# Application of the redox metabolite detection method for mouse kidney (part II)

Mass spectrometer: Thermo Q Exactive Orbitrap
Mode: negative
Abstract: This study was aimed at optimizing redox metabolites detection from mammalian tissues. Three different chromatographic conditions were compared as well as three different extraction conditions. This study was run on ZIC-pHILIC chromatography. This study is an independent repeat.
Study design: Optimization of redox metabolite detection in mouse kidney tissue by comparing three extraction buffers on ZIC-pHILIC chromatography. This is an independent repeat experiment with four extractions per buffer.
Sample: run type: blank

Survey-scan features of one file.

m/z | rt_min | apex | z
277.931 | 14.56 | 2.8e4 | -
234.945 | 14.56 | 2.8e4 | -
536.781 | 14.56 | 2.6e4 | -
149.097 | 14.59 | 5.2e4 | -
221.182 | 14.59 | 4.6e4 | -
297.917 | 14.59 | 4.3e4 | -
256.846 | 14.59 | 4.0e4 | -
288.894 | 14.59 | 3.7e4 | -
235.905 | 14.59 | 3.6e4 | -
384.816 | 14.59 | 2.9e4 | -
476.819 | 14.59 | 2.6e4 | -
255.919 | 14.59 | 2.6e4 | -
229.935 | 14.59 | 2.6e4 | -
320.862 | 14.59 | 2.4e4 | -
314.896 | 14.59 | 2.4e4 | -
135.030 | 14.61 | 5.4e4 | -
276.901 | 14.61 | 5.2e4 | -
294.831 | 14.61 | 4.5e4 | -
315.885 | 14.61 | 3.5e4 | -
152.035 | 14.61 | 3.5e4 | -
134.961 | 14.61 | 3.5e4 | -
319.899 | 14.61 | 3.1e4 | -
394.865 | 14.61 | 2.9e4 | -
127.040 | 14.61 | 2.8e4 | -
420.855 | 14.61 | 2.7e4 | -
312.172 | 14.61 | 2.6e4 | -
348.883 | 14.61 | 2.5e4 | -
341.868 | 14.61 | 2.5e4 | -
119.050 | 14.64 | 5.6e4 | -
74.991 | 14.64 | 5.3e4 | -
294.135 | 14.64 | 3.8e4 | -
137.036 | 14.64 | 3.2e4 | -
249.170 | 14.64 | 2.8e4 | -
300.904 | 14.64 | 2.7e4 | -
228.205 | 14.64 | 2.4e4 | -
162.893 | 14.66 | 4.8e4 | -
260.849 | 14.66 | 3.6e4 | -
312.902 | 14.66 | 3.6e4 | -
326.851 | 14.66 | 2.7e4 | -
310.902 | 14.66 | 2.6e4 | -
